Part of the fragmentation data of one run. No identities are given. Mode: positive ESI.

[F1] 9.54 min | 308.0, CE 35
m/z | I
243.9 | 1000
279.9 | 964
265.8 | 696
201.9 | 368
244.9 | 279
178.9 | 263
209.0 | 122
281.0 | 116
174.8 | 113
208.0 | 102

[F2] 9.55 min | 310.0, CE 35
m/z | I
281.9 | 1000
246.0 | 665
267.9 | 591
244.0 | 305
245.0 | 224
203.9 | 179
247.0 | 145
282.9 | 141
280.9 | 136
201.9 | 112

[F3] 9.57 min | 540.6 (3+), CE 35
m/z | I
736.3 | 1000
736.8 | 805
737.3 | 308
491.2 | 142
491.5 | 125
491.7 | 118
525.7 | 84
525.5 | 77
509.5 | 74
509.9 | 71

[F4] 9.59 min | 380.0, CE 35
m/z | I
311.9 | 1000
310.9 | 403
219.0 | 224
312.9 | 132
309.9 | 117
337.0 | 43
336.7 | 36
293.0 | 29
201.9 | 23
338.8 | 15

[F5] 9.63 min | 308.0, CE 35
m/z | I
279.9 | 1000
244.0 | 937
265.8 | 690
201.9 | 306
245.0 | 285
179.0 | 148
280.9 | 127
208.9 | 122
174.9 | 118
208.0 | 83

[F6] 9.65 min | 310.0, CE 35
m/z | I
281.9 | 1000
267.8 | 573
246.0 | 521
243.9 | 325
247.0 | 219
244.9 | 198
203.9 | 189
280.9 | 140
282.9 | 111
202.0 | 101

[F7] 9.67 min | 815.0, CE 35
m/z | I
439.8 | 1000
437.9 | 680
441.9 | 187
533.9 | 182
345.9 | 179
343.9 | 167
241.9 | 136
438.8 | 127
531.8 | 107
441.6 | 105

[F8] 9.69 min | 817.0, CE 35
m/z | I
439.8 | 1000
437.9 | 408
441.9 | 353
440.9 | 219
533.8 | 108
443.9 | 107
345.8 | 107
343.9 | 106
438.9 | 79
457.6 | 73

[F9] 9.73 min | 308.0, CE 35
m/z | I
280.0 | 1000
243.9 | 938
265.8 | 704
201.8 | 422
245.0 | 272
208.9 | 165
174.9 | 116
208.0 | 116
178.9 | 108
280.9 | 106

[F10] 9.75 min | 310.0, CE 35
m/z | I
281.9 | 1000
246.0 | 661
267.8 | 503
243.9 | 269
245.0 | 187
203.9 | 156
247.0 | 148
281.0 | 132
282.9 | 122
268.9 | 104

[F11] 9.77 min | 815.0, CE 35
m/z | I
439.8 | 1000
437.8 | 777
441.9 | 259
343.9 | 153
533.9 | 121
345.9 | 117
242.0 | 103
441.0 | 93
438.8 | 93
455.5 | 83

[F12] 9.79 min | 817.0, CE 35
m/z | I
439.9 | 1000
437.9 | 405
441.9 | 405
345.9 | 162
441.0 | 131
533.9 | 126
343.9 | 122
440.7 | 106
438.9 | 100
531.9 | 81

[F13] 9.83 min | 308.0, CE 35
m/z | I
280.0 | 1000
243.9 | 857
265.8 | 601
201.8 | 311
245.0 | 220
174.9 | 123
209.0 | 114
280.9 | 95
208.0 | 86
178.9 | 79

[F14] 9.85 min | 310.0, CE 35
m/z | I
282.0 | 1000
246.0 | 717
267.9 | 663
243.9 | 395
203.9 | 240
245.0 | 236
247.0 | 204
281.0 | 181
201.9 | 160
209.0 | 130

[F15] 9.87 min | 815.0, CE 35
m/z | I
439.9 | 1000
437.9 | 837
441.8 | 250
440.9 | 142
344.0 | 115
531.9 | 113
533.8 | 104
345.9 | 97
343.7 | 89
457.4 | 87

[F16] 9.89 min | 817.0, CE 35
m/z | I
439.9 | 1000
441.9 | 587
437.9 | 389
345.9 | 200
440.9 | 196
533.9 | 143
457.5 | 120
347.9 | 113
343.9 | 87
619.1 | 86

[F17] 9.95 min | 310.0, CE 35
m/z | I
281.9 | 1000
246.0 | 704
267.9 | 693
244.0 | 263
245.0 | 247
247.0 | 182
203.9 | 180
280.9 | 159
201.9 | 127
282.9 | 122

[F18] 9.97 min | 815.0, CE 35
m/z | I
439.8 | 1000
437.9 | 750
441.9 | 306
343.9 | 182
533.8 | 181
343.7 | 179
534.0 | 151
345.8 | 147
531.9 | 112
242.0 | 112

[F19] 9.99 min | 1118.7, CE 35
m/z | I
1101.4 | 1000
1086.5 | 245
1020.5 | 176
940.6 | 148
1059.4 | 144
1081.4 | 131
1071.0 | 130
1084.0 | 121
1054.7 | 119
922.5 | 118

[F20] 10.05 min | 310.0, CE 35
m/z | I
281.9 | 1000
246.0 | 628
267.9 | 604
244.0 | 304
203.9 | 197
245.0 | 196
246.9 | 169
280.9 | 126
282.9 | 125
176.8 | 117

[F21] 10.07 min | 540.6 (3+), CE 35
m/z | I
736.4 | 1000
736.7 | 746
737.2 | 299
491.2 | 183
509.7 | 102
737.7 | 94
491.8 | 86
525.3 | 81
525.5 | 79
498.1 | 37

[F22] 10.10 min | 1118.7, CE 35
m/z | I
1101.4 | 1000
1001.2 | 177
999.1 | 170
626.9 | 154
986.7 | 126
1101.0 | 125
885.3 | 121
996.5 | 99
504.0 | 97
734.3 | 96

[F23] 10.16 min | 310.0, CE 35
m/z | I
281.9 | 1000
246.0 | 540
267.8 | 479
243.9 | 245
247.0 | 200
203.9 | 189
245.0 | 143
280.9 | 131
209.0 | 130
201.8 | 117

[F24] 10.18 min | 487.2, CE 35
m/z | I
243.9 | 1000
244.9 | 88
469.0 | 73
470.1 | 58
402.2 | 44
388.7 | 42
468.7 | 37
389.1 | 37
476.6 | 36
366.8 | 36

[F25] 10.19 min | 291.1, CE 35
m/z | I
160.9 | 1000
272.0 | 111
272.2 | 110
128.9 | 106
175.0 | 80
273.1 | 76
272.9 | 70
200.9 | 68
245.0 | 67
248.9 | 67

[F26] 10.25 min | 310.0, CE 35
m/z | I
281.9 | 1000
245.9 | 607
267.8 | 561
243.9 | 305
244.9 | 201
246.9 | 172
203.9 | 170
282.9 | 141
201.8 | 130
209.0 | 106

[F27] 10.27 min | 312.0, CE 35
m/z | I
283.9 | 1000
245.9 | 757
269.8 | 565
246.9 | 465
247.9 | 433
283.0 | 396
203.9 | 295
294.9 | 255
268.9 | 220
285.0 | 208

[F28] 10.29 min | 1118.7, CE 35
m/z | I
1101.4 | 1000
1003.7 | 163
914.4 | 119
1068.1 | 111
877.6 | 104
893.2 | 100
849.6 | 85
935.1 | 81
764.0 | 79
746.6 | 78

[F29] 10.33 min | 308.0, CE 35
m/z | I
244.0 | 1000
279.9 | 951
265.9 | 710
201.9 | 333
245.0 | 262
178.9 | 141
174.9 | 140
209.0 | 135
280.9 | 105
266.8 | 65

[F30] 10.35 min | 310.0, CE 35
m/z | I
281.9 | 1000
246.0 | 671
267.8 | 609
243.9 | 330
203.9 | 208
245.0 | 188
201.9 | 182
246.9 | 146
283.0 | 128
209.0 | 96

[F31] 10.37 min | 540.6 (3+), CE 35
m/z | I
736.3 | 1000
736.8 | 997
737.3 | 311
491.1 | 161
509.6 | 143
491.5 | 134
509.9 | 133
737.7 | 95
525.6 | 78
679.7 | 61

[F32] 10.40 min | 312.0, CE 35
m/z | I
284.0 | 1000
246.0 | 625
269.8 | 618
283.0 | 346
247.0 | 327
247.9 | 293
203.9 | 249
294.8 | 224
268.9 | 198
284.8 | 128

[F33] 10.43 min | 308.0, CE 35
m/z | I
244.0 | 1000
179.0 | 833
279.9 | 781
265.9 | 565
201.9 | 316
245.0 | 231
161.9 | 203
233.0 | 125
280.9 | 125
174.9 | 122

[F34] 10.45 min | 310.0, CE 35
m/z | I
282.0 | 1000
245.9 | 667
267.8 | 593
244.0 | 307
203.8 | 207
244.9 | 203
246.9 | 158
281.0 | 139
180.0 | 128
282.9 | 101

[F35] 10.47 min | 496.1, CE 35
m/z | I
322.0 | 1000
367.0 | 749
193.0 | 277
368.0 | 127
323.0 | 119
477.9 | 46
193.9 | 40
407.1 | 40
176.0 | 35
398.9 | 33

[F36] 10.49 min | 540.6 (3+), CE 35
m/z | I
736.3 | 1000
736.8 | 823
737.2 | 406
491.2 | 189
525.7 | 141
509.8 | 131
510.0 | 131
525.4 | 120
737.7 | 118
491.5 | 113

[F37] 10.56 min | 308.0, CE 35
m/z | I
279.8 | 1000
244.0 | 920
179.0 | 731
265.9 | 600
161.9 | 283
245.0 | 277
201.9 | 262
233.1 | 163
180.0 | 123
280.9 | 122

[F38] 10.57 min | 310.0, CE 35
m/z | I
281.9 | 1000
267.8 | 647
246.0 | 646
244.0 | 363
203.9 | 256
201.9 | 216
245.0 | 200
246.9 | 191
209.0 | 141
280.9 | 126

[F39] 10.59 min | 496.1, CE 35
m/z | I
322.0 | 1000
367.0 | 693
192.9 | 203
323.0 | 112
367.9 | 85
157.9 | 30
407.0 | 28
478.0 | 27
478.9 | 22
175.9 | 21

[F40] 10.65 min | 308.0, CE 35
m/z | I
244.0 | 1000
279.9 | 926
265.9 | 766
201.9 | 320
244.9 | 303
179.0 | 296
174.8 | 159
291.0 | 107
281.0 | 107
207.9 | 106

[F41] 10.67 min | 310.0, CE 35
m/z | I
281.9 | 1000
267.8 | 640
245.9 | 625
243.9 | 323
203.9 | 263
245.0 | 190
247.0 | 170
280.9 | 146
282.9 | 108
201.9 | 108

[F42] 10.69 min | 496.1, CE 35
m/z | I
322.0 | 1000
367.1 | 691
193.0 | 227
322.9 | 155
368.0 | 155
477.8 | 37
406.8 | 36
157.8 | 34
478.9 | 30
407.1 | 26

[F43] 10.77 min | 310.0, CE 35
m/z | I
281.9 | 1000
267.9 | 667
245.9 | 666
244.0 | 349
203.9 | 242
244.9 | 191
201.9 | 148
281.0 | 147
247.0 | 125
246.7 | 109

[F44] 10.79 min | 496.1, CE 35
m/z | I
322.0 | 1000
367.0 | 842
192.9 | 243
323.0 | 142
368.0 | 122
303.1 | 44
406.9 | 43
158.0 | 34
175.9 | 30
478.1 | 23

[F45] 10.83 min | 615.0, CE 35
m/z | I
422.9 | 1000
423.9 | 107
404.9 | 86
406.0 | 18

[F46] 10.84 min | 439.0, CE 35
m/z | I
393.9 | 1000
420.8 | 977
394.9 | 167
421.8 | 128
402.8 | 92
419.8 | 84
332.9 | 81
304.9 | 43
376.9 | 42
314.8 | 33

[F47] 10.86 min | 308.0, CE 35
m/z | I
212.0 | 1000
244.0 | 250
279.9 | 229
174.8 | 144
265.9 | 129
212.4 | 112
245.0 | 79
201.9 | 66
192.8 | 54
213.0 | 44

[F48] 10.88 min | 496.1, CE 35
m/z | I
322.1 | 1000
367.0 | 798
192.9 | 230
368.0 | 112
323.0 | 102
303.1 | 47
176.1 | 32
407.0 | 29
158.0 | 25
304.0 | 25

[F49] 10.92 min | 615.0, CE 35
m/z | I
422.9 | 1000
404.9 | 104
423.9 | 89
405.8 | 14
406.0 | 12

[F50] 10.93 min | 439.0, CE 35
m/z | I
393.8 | 1000
420.8 | 864
394.8 | 152
421.9 | 118
402.9 | 98
419.9 | 69
333.0 | 58
332.8 | 57
376.8 | 41
396.0 | 32

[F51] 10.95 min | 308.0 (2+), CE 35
m/z | I
211.9 | 1000
422.9 | 229
279.9 | 179
212.4 | 158
243.9 | 150
174.9 | 121
265.9 | 113
192.8 | 60
201.9 | 46
244.8 | 39

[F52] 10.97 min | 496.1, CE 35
m/z | I
322.1 | 1000
367.0 | 840
192.9 | 230
323.0 | 128
368.0 | 101
303.0 | 36
175.9 | 27
476.8 | 25
407.0 | 24
477.9 | 23

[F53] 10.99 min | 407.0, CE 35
m/z | I
215.0 | 1000
388.8 | 272
389.9 | 72
370.9 | 56
300.9 | 39
309.9 | 26
389.4 | 23
309.5 | 13
372.0 | 13
345.1 | 12

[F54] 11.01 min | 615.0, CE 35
m/z | I
423.0 | 1000
404.9 | 98
423.9 | 88
405.9 | 13

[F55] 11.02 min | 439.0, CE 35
m/z | I
420.8 | 1000
393.9 | 918
421.8 | 147
394.9 | 139
402.8 | 113
419.9 | 95
332.9 | 85
376.9 | 51
304.9 | 35
395.9 | 25

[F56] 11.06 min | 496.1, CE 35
m/z | I
322.0 | 1000
367.0 | 922
193.0 | 217
323.0 | 119
368.0 | 112
303.0 | 58
476.9 | 37
478.0 | 30
175.9 | 28
406.9 | 27

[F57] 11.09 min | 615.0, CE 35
m/z | I
422.9 | 1000
405.0 | 109
423.9 | 97
405.9 | 12

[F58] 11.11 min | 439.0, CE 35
m/z | I
420.8 | 1000
393.9 | 663
421.9 | 136
394.9 | 108
332.9 | 82
402.9 | 81
419.8 | 69
376.9 | 49
305.0 | 27
314.9 | 24

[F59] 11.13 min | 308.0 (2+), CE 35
m/z | I
211.9 | 1000
422.9 | 278
280.0 | 193
212.5 | 172
174.9 | 159
243.9 | 147
265.9 | 89
245.0 | 62
201.9 | 61
192.9 | 59

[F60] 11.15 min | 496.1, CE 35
m/z | I
322.0 | 1000
367.0 | 725
193.0 | 237
323.0 | 106
368.1 | 72
367.8 | 57
303.1 | 39
157.9 | 32
478.9 | 22
304.1 | 21

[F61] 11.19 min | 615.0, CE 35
m/z | I
422.9 | 1000
423.9 | 116
404.9 | 107
405.9 | 12

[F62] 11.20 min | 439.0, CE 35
m/z | I
420.9 | 1000
393.9 | 648
421.8 | 156
402.9 | 116
394.9 | 103
332.8 | 78
419.9 | 68
376.8 | 50
304.9 | 33
404.0 | 19

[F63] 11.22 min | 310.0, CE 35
m/z | I
281.9 | 1000
246.0 | 767
212.5 | 731
267.9 | 617
211.9 | 540
244.0 | 365
212.9 | 248
203.9 | 244
245.0 | 240
291.0 | 221

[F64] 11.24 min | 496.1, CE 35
m/z | I
322.0 | 1000
367.0 | 804
193.0 | 250
323.1 | 106
368.0 | 93
303.1 | 57
407.0 | 28
476.9 | 26
175.9 | 24
406.8 | 24

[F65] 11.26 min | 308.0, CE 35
m/z | I
211.9 | 1000
243.9 | 237
279.9 | 203
265.8 | 166
212.4 | 108
174.9 | 96
201.9 | 94
245.0 | 52
192.8 | 52
212.9 | 44

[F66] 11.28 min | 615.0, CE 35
m/z | I
422.9 | 1000
423.9 | 104
404.9 | 91
405.9 | 17
360.9 | 12
316.9 | 10

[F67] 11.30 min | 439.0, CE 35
m/z | I
420.9 | 1000
393.8 | 641
421.9 | 203
402.8 | 124
394.9 | 107
394.7 | 101
332.9 | 98
419.9 | 81
376.8 | 55
334.9 | 27

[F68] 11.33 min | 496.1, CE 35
m/z | I
322.0 | 1000
367.0 | 738
193.0 | 252
323.0 | 136
368.0 | 111
303.1 | 33
158.0 | 31
304.1 | 21
407.0 | 21
175.9 | 20

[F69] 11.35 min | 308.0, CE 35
m/z | I
211.9 | 1000
244.0 | 429
279.9 | 407
265.9 | 278
201.9 | 161
174.9 | 131
245.0 | 118
212.4 | 112
290.9 | 78
209.0 | 68

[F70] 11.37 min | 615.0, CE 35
m/z | I
422.9 | 1000
423.8 | 112
404.9 | 87
406.0 | 16

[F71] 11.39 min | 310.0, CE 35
m/z | I
281.9 | 1000
245.9 | 617
267.8 | 550
243.9 | 364
211.9 | 204
203.9 | 204
212.5 | 193
244.9 | 174
281.0 | 138
246.9 | 126

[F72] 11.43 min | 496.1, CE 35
m/z | I
322.0 | 1000
367.0 | 698
193.0 | 252
323.0 | 105
368.0 | 78
477.9 | 26
303.0 | 26
157.9 | 20
476.9 | 19
478.9 | 18

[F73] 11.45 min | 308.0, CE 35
m/z | I
279.9 | 1000
211.9 | 938
244.0 | 935
265.9 | 607
201.8 | 327
245.0 | 242
174.8 | 177
175.0 | 176
212.4 | 131
281.0 | 127

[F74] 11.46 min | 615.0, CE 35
m/z | I
422.9 | 1000
423.9 | 124
405.0 | 91
405.8 | 18
405.7 | 17
549.5 | 15
361.0 | 11

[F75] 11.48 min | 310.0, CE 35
m/z | I
281.9 | 1000
246.0 | 798
267.8 | 742
243.9 | 412
203.9 | 311
212.5 | 226
245.0 | 201
282.9 | 190
201.9 | 182
247.0 | 171

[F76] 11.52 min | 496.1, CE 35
m/z | I
322.1 | 1000
367.0 | 824
193.0 | 228
323.0 | 120
368.1 | 115
367.9 | 101
175.9 | 33
476.9 | 33
303.0 | 30
479.0 | 27

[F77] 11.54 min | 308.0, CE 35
m/z | I
211.9 | 1000
279.9 | 938
243.9 | 934
265.9 | 534
201.8 | 301
174.9 | 265
244.9 | 257
280.9 | 146
208.9 | 129
212.4 | 104

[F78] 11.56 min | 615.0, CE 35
m/z | I
422.9 | 1000
423.9 | 110
404.9 | 86
405.9 | 16
549.3 | 11

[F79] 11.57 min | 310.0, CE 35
m/z | I
281.9 | 1000
246.0 | 795
267.9 | 707
244.0 | 388
212.4 | 337
212.0 | 277
203.9 | 241
245.1 | 227
247.0 | 226
213.0 | 155

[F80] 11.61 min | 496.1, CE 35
m/z | I
322.0 | 1000
367.0 | 785
192.9 | 237
323.1 | 121
368.0 | 82
303.1 | 43
476.9 | 27
176.0 | 25
407.0 | 22
157.9 | 21

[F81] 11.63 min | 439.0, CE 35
m/z | I
420.8 | 1000
393.9 | 490
421.8 | 153
402.9 | 92
394.9 | 91
419.8 | 77
332.9 | 77
376.8 | 49
304.9 | 30
314.9 | 27

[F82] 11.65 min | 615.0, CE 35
m/z | I
422.9 | 1000
404.9 | 109
423.9 | 106
405.8 | 17

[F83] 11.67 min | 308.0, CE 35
m/z | I
211.9 | 1000
280.0 | 199
244.0 | 195
212.5 | 156
265.8 | 140
174.9 | 137
201.8 | 89
212.9 | 76
192.9 | 70
245.0 | 47

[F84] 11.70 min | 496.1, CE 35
m/z | I
322.1 | 1000
367.0 | 771
193.0 | 249
323.0 | 133
367.9 | 76
303.1 | 44
158.0 | 29
304.1 | 25
175.9 | 25
407.0 | 24

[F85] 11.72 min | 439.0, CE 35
m/z | I
420.8 | 1000
393.9 | 542
421.8 | 143
394.9 | 110
402.8 | 101
419.8 | 78
332.9 | 76
376.9 | 48
304.9 | 29
305.1 | 20

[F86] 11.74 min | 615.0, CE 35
m/z | I
423.0 | 1000
423.9 | 114
404.9 | 108
405.9 | 16
317.0 | 10

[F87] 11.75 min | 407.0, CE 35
m/z | I
214.9 | 1000
388.8 | 265
389.9 | 59
370.9 | 47
301.0 | 35
277.0 | 27
344.9 | 13
309.9 | 12
243.1 | 11
371.8 | 11

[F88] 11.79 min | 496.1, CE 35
m/z | I
322.0 | 1000
367.0 | 869
193.0 | 256
323.0 | 122
368.0 | 99
303.1 | 47
158.0 | 28
175.9 | 27
304.0 | 25
407.0 | 23

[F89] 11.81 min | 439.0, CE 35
m/z | I
420.8 | 1000
393.9 | 612
421.9 | 157
402.8 | 127
394.9 | 111
419.8 | 82
332.9 | 59
376.9 | 57
304.8 | 30
334.9 | 27

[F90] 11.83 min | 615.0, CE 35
m/z | I
422.9 | 1000
404.9 | 87
423.8 | 85
405.9 | 11

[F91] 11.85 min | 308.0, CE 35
m/z | I
211.9 | 1000
280.0 | 266
243.9 | 245
174.9 | 157
265.9 | 122
212.4 | 110
201.9 | 87
192.9 | 76
245.0 | 67
212.9 | 44

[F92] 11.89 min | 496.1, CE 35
m/z | I
322.0 | 1000
367.0 | 825
193.0 | 256
323.0 | 119
368.0 | 103
407.0 | 38
158.0 | 30
303.1 | 29
478.0 | 28
175.9 | 27

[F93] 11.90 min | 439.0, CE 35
m/z | I
420.9 | 1000
393.9 | 733
421.9 | 135
394.9 | 117
402.9 | 106
332.9 | 92
419.9 | 88
376.9 | 49
304.8 | 29
334.9 | 21

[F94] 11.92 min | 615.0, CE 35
m/z | I
423.0 | 1000
404.9 | 114
423.9 | 98
405.9 | 13
361.0 | 11

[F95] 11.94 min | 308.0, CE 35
m/z | I
211.9 | 1000
243.9 | 913
280.0 | 868
265.8 | 533
201.9 | 268
245.0 | 184
174.9 | 176
212.5 | 138
209.0 | 116
281.0 | 110

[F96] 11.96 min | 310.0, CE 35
m/z | I
281.8 | 1000
246.0 | 868
267.9 | 703
243.9 | 355
245.0 | 227
203.9 | 204
247.0 | 194
280.9 | 171
212.4 | 149
201.9 | 119

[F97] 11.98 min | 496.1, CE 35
m/z | I
322.1 | 1000
367.0 | 785
192.9 | 240
323.0 | 120
368.0 | 91
175.9 | 33
193.9 | 30
157.9 | 22
304.1 | 21
303.0 | 20

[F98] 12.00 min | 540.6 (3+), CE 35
m/z | I
736.3 | 1000
736.7 | 856
737.2 | 340
491.3 | 177
509.5 | 70
737.7 | 67
509.9 | 65
525.2 | 65
525.7 | 63
510.1 | 59

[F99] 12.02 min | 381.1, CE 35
m/z | I
219.0 | 1000
311.9 | 505
202.0 | 76
220.0 | 72
312.9 | 58
313.9 | 54
363.0 | 43
297.0 | 12
310.8 | 11
172.9 | 11

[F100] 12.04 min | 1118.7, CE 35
m/z | I
1101.4 | 1000
832.7 | 478
1101.7 | 356
1100.6 | 337
1021.2 | 305
925.7 | 276
1021.4 | 252
1022.9 | 237
916.0 | 229
1022.2 | 223

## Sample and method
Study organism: Lotus japonicus
MS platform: LTQ-FT (Thermo Fisher Scientific)
Sample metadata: organism: Lotus japonicus; tissue: leaf; ecotype: B-129
Project: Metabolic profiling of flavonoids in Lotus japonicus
